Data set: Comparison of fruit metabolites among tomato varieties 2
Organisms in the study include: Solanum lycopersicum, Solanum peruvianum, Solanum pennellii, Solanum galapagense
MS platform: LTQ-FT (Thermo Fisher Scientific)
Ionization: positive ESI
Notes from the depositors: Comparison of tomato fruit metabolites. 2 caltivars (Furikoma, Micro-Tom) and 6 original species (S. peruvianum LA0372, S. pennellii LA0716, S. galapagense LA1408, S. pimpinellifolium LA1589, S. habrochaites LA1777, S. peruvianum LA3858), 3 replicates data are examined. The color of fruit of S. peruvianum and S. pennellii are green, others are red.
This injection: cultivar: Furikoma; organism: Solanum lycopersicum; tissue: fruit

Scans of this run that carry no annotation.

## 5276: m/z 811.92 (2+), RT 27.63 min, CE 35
666.16 6
666.98 7
680.16 20
680.93 47
723.32 15
728.48 3
736.66 30
737.44 100
738.42 4
788.76 22
789.55 7
794.13 11
802.56 5
996.39 3
1065.53 4
1066.51 6
1067.39 5
1164.56 5
1165.51 10
1166.53 14
1222.57 5
1223.61 6

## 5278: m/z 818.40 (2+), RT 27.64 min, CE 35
472.30 6
666.05 17
680.03 38
687.86 7
722.33 8
722.99 5
736.46 68
744.29 11
777.78 35
778.49 18
786.57 100
800.74 14
801.43 6
808.40 5
994.44 10
1065.40 16
1066.49 6
1164.48 38
1165.60 17
1221.54 11
1222.50 6
1358.57 6

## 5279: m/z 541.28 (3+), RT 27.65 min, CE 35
491.30 15
497.93 4
509.72 9
525.65 7
626.29 2
680.12 4
736.53 100
737.53 3

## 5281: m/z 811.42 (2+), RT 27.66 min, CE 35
538.33 3
666.24 14
680.25 50
680.99 13
722.81 12
723.49 6
727.74 4
728.43 7
736.77 100
737.50 35
788.39 21
789.13 7
793.73 9
994.38 4
995.40 4
1065.37 5
1066.46 8
1164.45 9
1165.49 21
1166.52 7
1221.55 4
1222.53 8

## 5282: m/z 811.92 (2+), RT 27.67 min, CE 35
666.19 7
666.97 10
680.19 18
681.00 44
722.66 3
723.49 11
728.64 3
736.66 23
737.44 100
789.00 23
793.82 3
794.52 7
802.52 7
996.40 3
1066.54 4
1067.52 5
1164.43 3
1165.53 10
1166.52 12
1167.50 3
1222.58 3
1223.63 7

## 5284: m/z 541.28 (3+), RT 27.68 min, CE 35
491.36 12
497.70 2
509.67 9
525.67 6
679.86 4
736.54 100
737.53 2

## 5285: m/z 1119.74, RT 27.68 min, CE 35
777.31 94
873.35 70
1101.64 100

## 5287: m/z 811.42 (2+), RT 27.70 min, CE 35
666.25 12
667.02 4
679.80 7
680.46 50
722.82 14
723.58 4
728.10 5
736.80 100
737.54 32
788.48 24
789.28 3
793.66 12
802.21 5
995.53 4
1065.39 5
1066.52 8
1164.52 10
1165.52 20
1166.58 7
1221.59 3
1222.53 10
1223.61 4

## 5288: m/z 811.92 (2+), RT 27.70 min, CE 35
666.21 7
667.00 11
671.94 2
680.20 20
680.91 41
723.25 10
723.93 4
728.64 5
737.15 100
737.95 21
789.00 21
794.13 11
802.67 5
995.47 3
1066.48 5
1067.49 4
1164.58 5
1165.53 11
1166.52 12
1167.52 4
1222.58 5
1223.55 6

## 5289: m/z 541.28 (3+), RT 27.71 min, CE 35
491.33 14
497.71 3
509.70 9
525.73 5
582.84 2
680.08 4
736.51 100

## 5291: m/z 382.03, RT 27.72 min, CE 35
313.88 100

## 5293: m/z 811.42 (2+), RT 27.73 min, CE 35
308.24 3
666.28 17
680.25 54
681.09 16
722.79 12
723.43 4
728.05 5
736.74 100
737.48 37
788.54 29
793.31 6
794.16 10
802.16 8
1065.40 3
1066.45 8
1067.52 3
1164.52 11
1165.51 21
1166.54 5
1221.43 5
1222.49 8
1223.38 3

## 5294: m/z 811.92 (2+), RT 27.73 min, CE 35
666.50 7
667.19 10
680.27 36
680.96 41
682.10 5
723.41 12
736.63 36
737.42 100
738.41 3
788.90 23
789.73 5
794.09 12
795.12 4
802.76 7
995.45 4
1066.40 6
1067.50 7
1164.50 7
1165.46 12
1166.45 15
1222.61 4
1223.56 6

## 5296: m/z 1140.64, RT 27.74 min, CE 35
1011.56 5
1081.61 11
1082.58 100
1083.70 2
1112.56 4
1122.51 39

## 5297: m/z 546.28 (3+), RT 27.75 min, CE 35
404.84 55
472.19 53
474.98 25
483.81 25
489.44 35
491.35 27
497.73 100
498.38 32
524.68 24
533.21 95
533.89 40
534.85 49
571.28 51
582.82 71
642.33 72
643.33 21
680.00 48
736.55 88
744.38 39
808.25 43
809.46 20
1065.50 26

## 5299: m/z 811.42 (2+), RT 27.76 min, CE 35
666.43 17
679.80 11
680.52 62
722.92 18
727.78 5
728.43 3
736.77 100
737.47 35
788.34 23
788.99 11
793.81 9
802.10 5
994.43 4
995.46 5
1065.43 4
1066.45 10
1164.55 11
1165.53 19
1166.56 6
1221.46 4
1222.54 9
1223.49 4

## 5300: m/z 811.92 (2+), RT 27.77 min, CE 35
666.21 7
667.01 12
680.25 26
680.98 31
682.08 3
722.83 4
723.62 11
728.25 4
737.21 100
737.91 20
788.92 22
794.11 10
795.03 4
802.86 5
1066.53 5
1067.49 6
1164.47 5
1165.64 12
1166.53 13
1167.54 3
1222.50 4
1223.48 7

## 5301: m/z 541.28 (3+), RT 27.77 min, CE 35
491.32 12
497.86 3
509.73 9
525.62 6
680.01 5
736.54 100
737.44 3

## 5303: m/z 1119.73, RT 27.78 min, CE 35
974.53 100

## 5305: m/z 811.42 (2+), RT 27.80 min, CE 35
308.23 2
666.21 10
667.11 3
679.85 9
680.52 42
723.04 14
728.54 2
736.90 100
737.93 6
788.29 12
789.07 4
793.67 9
802.15 3
994.38 2
995.55 3
1065.43 3
1066.47 7
1067.52 2
1164.79 8
1165.59 14
1166.57 4
1222.60 6

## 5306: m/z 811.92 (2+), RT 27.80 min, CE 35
666.16 7
666.89 10
680.60 64
681.50 8
722.62 3
723.40 10
728.63 6
736.72 29
737.44 100
789.08 26
794.11 12
802.77 4
995.47 3
1065.50 3
1066.48 5
1067.48 5
1164.43 5
1165.53 11
1166.48 15
1167.54 4
1222.60 4
1223.58 7

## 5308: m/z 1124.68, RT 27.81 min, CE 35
864.53 2
994.62 2
995.58 5
1038.61 3
1065.77 17
1066.60 100
1067.64 5
1096.59 3
1106.03 5
1106.69 24

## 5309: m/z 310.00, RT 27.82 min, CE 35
174.97 3
176.99 5
180.06 2
201.95 10
204.09 18
208.10 5
209.13 4
210.08 3
211.13 3
224.97 3
240.02 2
244.06 27
245.10 4
246.09 56
247.10 11
267.36 2
268.05 38
282.00 100

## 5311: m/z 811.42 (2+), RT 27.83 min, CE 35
666.23 9
666.88 3
680.00 16
680.62 38
723.10 9
727.69 3
736.98 100
788.54 15
793.67 8
794.34 2
802.11 5
994.71 2
995.41 4
1065.36 2
1066.49 7
1067.51 2
1164.48 5
1165.49 12
1166.54 6
1222.54 7

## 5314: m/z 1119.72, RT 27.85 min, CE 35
538.15 100
788.14 41

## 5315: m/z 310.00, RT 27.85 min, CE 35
175.13 3
177.10 4
180.19 3
202.04 10
204.02 16
208.11 3
209.12 7
210.17 2
211.13 4
225.12 3
240.09 3
244.04 27
245.26 5
246.05 55
247.07 9
267.92 44
282.02 100

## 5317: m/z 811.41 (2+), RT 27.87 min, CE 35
666.21 13
667.06 3
680.23 52
680.93 16
722.38 4
723.01 14
727.76 3
728.51 7
736.78 100
737.50 33
788.57 24
793.62 13
802.13 5
994.46 3
995.44 4
1065.44 5
1066.55 6
1164.67 8
1165.57 18
1166.56 6
1222.52 8
1223.55 4

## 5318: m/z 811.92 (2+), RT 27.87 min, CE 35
666.16 7
667.02 12
680.14 25
680.91 49
722.79 6
723.53 15
728.19 5
728.98 4
736.80 59
737.50 100
788.95 30
793.77 6
794.49 10
802.53 6
996.38 4
1066.54 7
1067.45 6
1164.58 6
1165.57 11
1166.53 16
1222.45 4
1223.50 8

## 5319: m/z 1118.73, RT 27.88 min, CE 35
569.15 100
597.30 94
681.66 94
962.36 60

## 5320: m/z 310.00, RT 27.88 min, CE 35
114.15 2
174.95 3
177.06 7
180.08 3
201.97 8
204.03 17
208.14 3
209.18 5
210.12 3
211.12 3
224.95 2
240.00 3
244.07 30
245.09 5
246.16 55
247.16 9
267.94 37
282.01 100

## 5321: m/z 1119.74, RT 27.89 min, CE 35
416.95 100
925.14 43
1084.91 92
1091.73 30

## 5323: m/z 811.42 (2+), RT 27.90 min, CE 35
666.21 9
666.95 4
679.86 10
680.55 43
723.00 12
727.66 3
728.45 3
736.91 100
737.97 3
788.61 19
793.26 4
794.00 6
801.94 3
995.48 3
1065.42 4
1066.50 7
1164.65 9
1165.55 12
1166.43 4
1221.56 3
1222.53 5

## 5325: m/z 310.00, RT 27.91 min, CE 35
175.07 3
177.00 6
201.97 8
204.05 18
208.03 5
209.05 5
210.06 2
239.97 3
244.04 26
245.19 6
246.05 50
247.10 7
267.99 38
282.00 100

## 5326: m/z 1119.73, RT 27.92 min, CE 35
667.26 55
988.09 100
1092.71 55
1101.35 94

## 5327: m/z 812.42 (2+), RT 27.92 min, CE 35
666.48 11
667.49 15
680.50 40
681.44 39
723.09 7
724.00 15
728.02 5
729.14 7
736.99 56
737.90 100
789.43 32
794.34 8
795.04 8
803.17 7
1066.49 7
1067.46 5
1164.65 4
1165.55 13
1166.49 12
1167.53 13
1223.52 5
1224.53 5

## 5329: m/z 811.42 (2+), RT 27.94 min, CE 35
665.69 3
666.30 9
680.25 53
680.97 16
722.78 11
723.63 6
728.03 6
736.85 100
737.56 31
788.32 19
789.00 11
793.86 4
794.58 3
802.59 3
995.48 4
1065.47 3
1066.41 7
1164.51 9
1165.56 17
1166.56 8
1222.57 6
1223.57 5

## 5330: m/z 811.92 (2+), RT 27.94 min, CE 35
666.73 11
680.27 21
681.01 50
722.60 5
723.56 13
728.97 3
737.16 100
737.90 21
788.78 19
789.48 6
794.18 12
802.33 3
995.55 2
996.48 2
1066.60 6
1067.49 5
1164.51 3
1165.50 10
1166.44 11
1221.70 3
1222.62 3
1223.67 6

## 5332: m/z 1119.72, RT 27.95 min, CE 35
949.67 100

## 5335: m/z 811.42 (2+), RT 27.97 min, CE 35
666.26 10
666.97 4
679.93 14
680.54 46
681.42 5
722.81 14
723.58 7
728.17 7
736.75 100
737.56 37
788.54 21
793.73 10
995.45 3
1065.41 7
1066.48 7
1067.38 3
1164.40 9
1165.59 21
1166.73 4
1221.54 3
1222.56 8
1223.60 3

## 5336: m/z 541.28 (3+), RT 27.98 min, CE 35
491.35 13
497.75 3
509.69 9
525.67 8
582.67 3
679.88 2
680.51 3
736.52 100
737.49 3

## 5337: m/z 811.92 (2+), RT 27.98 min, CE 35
666.81 14
680.28 25
680.98 43
682.02 4
722.93 10
723.65 13
728.19 9
736.69 34
737.45 100
738.37 4
789.04 24
794.11 11
802.46 4
995.49 3
1066.45 4
1067.51 5
1164.48 5
1165.59 15
1166.56 12
1167.52 5
1222.58 4
1223.57 6

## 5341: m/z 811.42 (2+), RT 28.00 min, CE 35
665.81 2
666.47 12
679.77 8
680.48 37
681.40 3
722.96 12
728.23 6
736.94 100
737.87 5
788.32 12
789.00 7
793.73 11
802.23 3
995.51 2
1065.53 3
1066.61 6
1164.49 7
1165.46 11
1166.50 4
1221.50 3
1222.50 6

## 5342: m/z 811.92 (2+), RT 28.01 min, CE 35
308.31 3
666.12 8
667.01 9
680.15 18
681.00 41
722.68 5
723.54 13
728.65 5
736.71 26
737.45 100
789.02 24
793.82 7
794.43 7
802.58 7
1065.51 3
1066.61 6
1067.62 6
1164.49 5
1165.55 11
1166.53 15
1222.45 4
1223.46 8

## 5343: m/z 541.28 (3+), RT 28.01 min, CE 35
491.34 14
497.84 4
509.68 10
525.33 3
525.94 3
582.74 2
680.03 5
736.51 100
737.49 2

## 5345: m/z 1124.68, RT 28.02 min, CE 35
995.62 6
1038.61 4
1065.75 17
1066.63 100
1067.62 6
1096.63 3
1106.61 27

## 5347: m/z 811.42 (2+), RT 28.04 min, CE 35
308.23 3
665.88 3
666.56 15
680.30 50
681.05 12
723.04 16
728.21 7
736.79 100
737.47 34
788.49 22
793.25 5
794.05 7
802.15 5
994.74 2
995.58 3
1065.43 4
1066.45 10
1164.51 6
1165.55 18
1166.50 6
1221.50 3
1222.52 10

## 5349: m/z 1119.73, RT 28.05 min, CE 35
665.39 19
935.47 79
1023.63 53
1033.14 100
1052.51 52
1101.44 92

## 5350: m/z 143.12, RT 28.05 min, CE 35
71.08 7
83.28 3
97.15 7
99.02 2
101.39 3
102.09 30
107.22 5
115.13 2
122.45 23
125.00 100
131.20 9
134.25 5

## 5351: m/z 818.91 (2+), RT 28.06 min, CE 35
472.27 9
665.82 14
666.59 11
679.76 30
680.44 28
688.01 9
722.58 20
736.28 50
736.97 45
744.32 12
744.97 9
777.73 31
778.66 23
786.65 100
787.50 17
801.45 15
994.33 9
1065.37 15
1066.44 9
1164.43 39
1165.52 21
1221.55 15

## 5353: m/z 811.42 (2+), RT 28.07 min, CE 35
308.34 2
665.88 5
666.56 13
680.36 55
681.42 4
722.95 13
728.06 4
736.81 100
737.56 24
788.50 20
793.62 9
794.41 3
802.22 5
995.46 4
1065.52 3
1066.47 6
1164.50 8
1165.58 17
1166.64 5
1221.61 3
1222.56 7
1223.71 4

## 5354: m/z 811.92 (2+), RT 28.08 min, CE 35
666.58 20
680.12 25
680.84 42
681.49 11
722.78 8
723.41 14
728.57 5
736.65 45
737.33 100
738.05 33
788.96 34
793.84 5
794.46 8
802.35 5
996.45 4
1066.47 7
1067.37 6
1164.67 6
1165.52 12
1166.49 20
1222.52 7
1223.52 9

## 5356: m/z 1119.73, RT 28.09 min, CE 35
535.59 99
606.56 100
862.17 31
999.52 87

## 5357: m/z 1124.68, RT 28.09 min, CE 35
995.54 6
1038.59 4
1062.54 2
1065.59 13
1066.60 100
1067.64 5
1096.63 3
1106.06 6
1106.67 20

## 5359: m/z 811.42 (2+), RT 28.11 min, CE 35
666.26 8
666.94 6
671.54 3
680.23 47
680.91 11
723.10 17
728.41 3
736.43 28
737.04 100
738.01 4
788.49 20
793.72 10
802.16 4
994.40 3
995.41 3
1065.47 4
1066.42 8
1164.44 8
1165.50 20
1166.56 5
1221.55 4
1222.48 8

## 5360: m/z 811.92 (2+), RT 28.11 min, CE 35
308.23 3
666.40 4
667.09 11
680.17 28
681.09 53
723.23 19
728.72 8
736.90 61
737.57 100
788.96 29
794.11 15
802.68 5
995.41 3
1065.42 4
1066.46 7
1067.46 7
1164.49 8
1165.50 17
1166.43 19
1167.60 3
1222.56 5
1223.53 6

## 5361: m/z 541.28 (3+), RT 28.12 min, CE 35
491.35 12
497.69 2
509.63 9
525.70 6
680.36 2
736.53 100
737.37 4

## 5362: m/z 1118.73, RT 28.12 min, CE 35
942.40 100
1082.37 67

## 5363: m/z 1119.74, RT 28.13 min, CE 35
777.50 55
795.39 74
983.50 33
1006.40 69
1013.31 100
1033.27 34
1107.57 27

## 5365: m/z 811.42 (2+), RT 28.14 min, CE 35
666.21 10
666.91 4
680.23 45
680.91 11
723.02 16
728.13 4
736.29 6
736.97 100
737.95 4
788.32 14
788.99 7
793.21 5
794.00 7
995.38 3
1065.35 3
1066.52 8
1164.43 7
1165.48 20
1166.50 6
1221.58 3
1222.58 6
1223.52 3

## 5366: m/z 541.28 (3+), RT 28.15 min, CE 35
491.37 12
497.75 3
509.63 8
525.42 5
582.66 3
680.07 5
736.48 100
737.36 3

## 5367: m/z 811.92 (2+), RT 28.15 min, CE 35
666.34 6
667.16 14
680.36 31
681.05 35
722.70 5
723.51 15
728.54 7
736.85 55
737.50 100
738.49 5
788.97 31
794.19 12
802.70 6
996.53 3
1066.43 6
1067.48 8
1164.52 5
1165.54 12
1166.54 16
1167.58 4
1222.57 5
1223.56 9

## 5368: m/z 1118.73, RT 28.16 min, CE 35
1086.57 100

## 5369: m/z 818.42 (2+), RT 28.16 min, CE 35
472.28 7
571.37 5
666.10 11
679.78 28
680.40 14
687.78 6
722.29 5
727.82 6
736.32 39
737.00 22
744.19 13
777.74 35
778.48 14
786.54 100
801.10 21
994.47 12
1065.42 17
1164.44 39
1165.60 17
1221.50 15
1222.63 6
1358.54 8
